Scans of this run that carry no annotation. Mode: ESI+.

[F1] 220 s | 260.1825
<peaks>
  <pt moz="130.067" RelativeIntensity="5"/>
  <pt moz="146.065" RelativeIntensity="17"/>
  <pt moz="147.069" RelativeIntensity="24"/>
  <pt moz="159.070" RelativeIntensity="32"/>
  <pt moz="160.073" RelativeIntensity="4"/>
  <pt moz="162.055" RelativeIntensity="5"/>
  <pt moz="172.080" RelativeIntensity="8"/>
  <pt moz="175.066" RelativeIntensity="100"/>
  <pt moz="176.067" RelativeIntensity="14"/>
  <pt moz="177.068" RelativeIntensity="4"/>
  <pt moz="183.071" RelativeIntensity="6"/>
  <pt moz="184.077" RelativeIntensity="6"/>
  <pt moz="188.074" RelativeIntensity="27"/>
  <pt moz="189.081" RelativeIntensity="6"/>
</peaks>

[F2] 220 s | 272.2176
<peaks>
  <pt moz="145.060" RelativeIntensity="7"/>
  <pt moz="159.070" RelativeIntensity="100"/>
  <pt moz="160.074" RelativeIntensity="25"/>
  <pt moz="168.086" RelativeIntensity="9"/>
  <pt moz="172.080" RelativeIntensity="34"/>
  <pt moz="173.086" RelativeIntensity="11"/>
  <pt moz="175.064" RelativeIntensity="7"/>
  <pt moz="184.077" RelativeIntensity="35"/>
  <pt moz="185.084" RelativeIntensity="35"/>
  <pt moz="186.091" RelativeIntensity="17"/>
  <pt moz="188.068" RelativeIntensity="5"/>
  <pt moz="198.092" RelativeIntensity="10"/>
  <pt moz="252.046" RelativeIntensity="5"/>
  <pt moz="270.187" RelativeIntensity="82"/>
</peaks>

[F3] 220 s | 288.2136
<peaks>
  <pt moz="158.061" RelativeIntensity="16"/>
  <pt moz="159.072" RelativeIntensity="70"/>
  <pt moz="160.083" RelativeIntensity="26"/>
  <pt moz="170.066" RelativeIntensity="17"/>
  <pt moz="172.084" RelativeIntensity="41"/>
  <pt moz="175.067" RelativeIntensity="39"/>
  <pt moz="184.081" RelativeIntensity="35"/>
  <pt moz="186.061" RelativeIntensity="19"/>
  <pt moz="188.068" RelativeIntensity="15"/>
  <pt moz="198.093" RelativeIntensity="29"/>
  <pt moz="199.103" RelativeIntensity="18"/>
  <pt moz="270.190" RelativeIntensity="100"/>
  <pt moz="271.191" RelativeIntensity="17"/>
  <pt moz="286.185" RelativeIntensity="76"/>
</peaks>

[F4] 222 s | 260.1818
<peaks>
  <pt moz="130.064" RelativeIntensity="6"/>
  <pt moz="146.062" RelativeIntensity="16"/>
  <pt moz="147.071" RelativeIntensity="16"/>
  <pt moz="159.071" RelativeIntensity="47"/>
  <pt moz="160.077" RelativeIntensity="8"/>
  <pt moz="162.058" RelativeIntensity="15"/>
  <pt moz="172.079" RelativeIntensity="13"/>
  <pt moz="175.066" RelativeIntensity="100"/>
  <pt moz="176.067" RelativeIntensity="16"/>
  <pt moz="184.077" RelativeIntensity="7"/>
  <pt moz="186.092" RelativeIntensity="18"/>
  <pt moz="188.072" RelativeIntensity="22"/>
  <pt moz="189.079" RelativeIntensity="8"/>
  <pt moz="258.154" RelativeIntensity="8"/>
</peaks>

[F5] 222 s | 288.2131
<peaks>
  <pt moz="158.063" RelativeIntensity="17"/>
  <pt moz="159.069" RelativeIntensity="100"/>
  <pt moz="160.074" RelativeIntensity="27"/>
  <pt moz="162.055" RelativeIntensity="21"/>
  <pt moz="172.078" RelativeIntensity="28"/>
  <pt moz="175.067" RelativeIntensity="41"/>
  <pt moz="184.078" RelativeIntensity="28"/>
  <pt moz="186.059" RelativeIntensity="20"/>
  <pt moz="188.070" RelativeIntensity="30"/>
  <pt moz="198.092" RelativeIntensity="81"/>
  <pt moz="199.097" RelativeIntensity="28"/>
  <pt moz="270.190" RelativeIntensity="52"/>
  <pt moz="271.187" RelativeIntensity="59"/>
  <pt moz="286.183" RelativeIntensity="78"/>
</peaks>

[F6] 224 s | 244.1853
<peaks>
  <pt moz="120.043" RelativeIntensity="3"/>
  <pt moz="146.062" RelativeIntensity="6"/>
  <pt moz="159.070" RelativeIntensity="100"/>
  <pt moz="160.073" RelativeIntensity="15"/>
  <pt moz="162.058" RelativeIntensity="4"/>
  <pt moz="172.079" RelativeIntensity="23"/>
  <pt moz="173.081" RelativeIntensity="10"/>
  <pt moz="175.071" RelativeIntensity="4"/>
  <pt moz="184.077" RelativeIntensity="9"/>
  <pt moz="185.090" RelativeIntensity="6"/>
  <pt moz="186.088" RelativeIntensity="6"/>
  <pt moz="199.099" RelativeIntensity="2"/>
  <pt moz="242.156" RelativeIntensity="10"/>
</peaks>

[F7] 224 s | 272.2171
<peaks>
  <pt moz="146.063" RelativeIntensity="5"/>
  <pt moz="159.069" RelativeIntensity="100"/>
  <pt moz="160.081" RelativeIntensity="8"/>
  <pt moz="168.081" RelativeIntensity="4"/>
  <pt moz="172.080" RelativeIntensity="45"/>
  <pt moz="173.081" RelativeIntensity="9"/>
  <pt moz="175.066" RelativeIntensity="9"/>
  <pt moz="184.078" RelativeIntensity="34"/>
  <pt moz="185.084" RelativeIntensity="34"/>
  <pt moz="186.086" RelativeIntensity="17"/>
  <pt moz="188.069" RelativeIntensity="9"/>
  <pt moz="191.993" RelativeIntensity="4"/>
  <pt moz="198.092" RelativeIntensity="9"/>
  <pt moz="270.186" RelativeIntensity="74"/>
</peaks>

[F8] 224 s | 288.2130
<peaks>
  <pt moz="143.094" RelativeIntensity="12"/>
  <pt moz="159.072" RelativeIntensity="83"/>
  <pt moz="160.074" RelativeIntensity="14"/>
  <pt moz="162.054" RelativeIntensity="14"/>
  <pt moz="172.077" RelativeIntensity="27"/>
  <pt moz="175.065" RelativeIntensity="42"/>
  <pt moz="184.078" RelativeIntensity="23"/>
  <pt moz="185.083" RelativeIntensity="14"/>
  <pt moz="186.069" RelativeIntensity="13"/>
  <pt moz="188.072" RelativeIntensity="26"/>
  <pt moz="198.093" RelativeIntensity="42"/>
  <pt moz="199.098" RelativeIntensity="18"/>
  <pt moz="270.188" RelativeIntensity="62"/>
  <pt moz="286.178" RelativeIntensity="100"/>
</peaks>

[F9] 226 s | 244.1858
<peaks>
  <pt moz="131.075" RelativeIntensity="6"/>
  <pt moz="145.052" RelativeIntensity="7"/>
  <pt moz="158.061" RelativeIntensity="8"/>
  <pt moz="159.071" RelativeIntensity="100"/>
  <pt moz="160.076" RelativeIntensity="20"/>
  <pt moz="168.077" RelativeIntensity="4"/>
  <pt moz="172.079" RelativeIntensity="27"/>
  <pt moz="173.082" RelativeIntensity="5"/>
  <pt moz="175.064" RelativeIntensity="21"/>
  <pt moz="184.078" RelativeIntensity="13"/>
  <pt moz="185.082" RelativeIntensity="10"/>
  <pt moz="186.089" RelativeIntensity="8"/>
  <pt moz="200.107" RelativeIntensity="6"/>
  <pt moz="242.153" RelativeIntensity="16"/>
</peaks>

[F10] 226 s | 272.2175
<peaks>
  <pt moz="158.068" RelativeIntensity="6"/>
  <pt moz="159.070" RelativeIntensity="94"/>
  <pt moz="162.058" RelativeIntensity="6"/>
  <pt moz="168.084" RelativeIntensity="17"/>
  <pt moz="172.079" RelativeIntensity="54"/>
  <pt moz="173.085" RelativeIntensity="8"/>
  <pt moz="175.062" RelativeIntensity="20"/>
  <pt moz="184.081" RelativeIntensity="68"/>
  <pt moz="185.085" RelativeIntensity="45"/>
  <pt moz="186.087" RelativeIntensity="7"/>
  <pt moz="187.084" RelativeIntensity="7"/>
  <pt moz="198.092" RelativeIntensity="7"/>
  <pt moz="199.096" RelativeIntensity="10"/>
  <pt moz="270.187" RelativeIntensity="100"/>
</peaks>

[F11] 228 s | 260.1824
<peaks>
  <pt moz="146.064" RelativeIntensity="12"/>
  <pt moz="147.071" RelativeIntensity="18"/>
  <pt moz="158.063" RelativeIntensity="8"/>
  <pt moz="159.071" RelativeIntensity="77"/>
  <pt moz="160.073" RelativeIntensity="6"/>
  <pt moz="162.057" RelativeIntensity="16"/>
  <pt moz="172.078" RelativeIntensity="17"/>
  <pt moz="175.065" RelativeIntensity="100"/>
  <pt moz="176.068" RelativeIntensity="17"/>
  <pt moz="184.077" RelativeIntensity="5"/>
  <pt moz="186.093" RelativeIntensity="40"/>
  <pt moz="187.091" RelativeIntensity="6"/>
  <pt moz="188.072" RelativeIntensity="16"/>
  <pt moz="198.090" RelativeIntensity="8"/>
</peaks>

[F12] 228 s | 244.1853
<peaks>
  <pt moz="147.070" RelativeIntensity="4"/>
  <pt moz="158.059" RelativeIntensity="7"/>
  <pt moz="159.070" RelativeIntensity="100"/>
  <pt moz="160.076" RelativeIntensity="15"/>
  <pt moz="161.079" RelativeIntensity="3"/>
  <pt moz="168.085" RelativeIntensity="7"/>
  <pt moz="172.078" RelativeIntensity="45"/>
  <pt moz="173.085" RelativeIntensity="8"/>
  <pt moz="175.066" RelativeIntensity="16"/>
  <pt moz="176.066" RelativeIntensity="5"/>
  <pt moz="184.074" RelativeIntensity="16"/>
  <pt moz="185.088" RelativeIntensity="6"/>
  <pt moz="188.074" RelativeIntensity="4"/>
  <pt moz="242.155" RelativeIntensity="17"/>
</peaks>

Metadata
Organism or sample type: Pseudomonas aeruginosa
Acquired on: microTOF LC
Strain: PA14
Extract: ethyl acetate/methanol
Genotype: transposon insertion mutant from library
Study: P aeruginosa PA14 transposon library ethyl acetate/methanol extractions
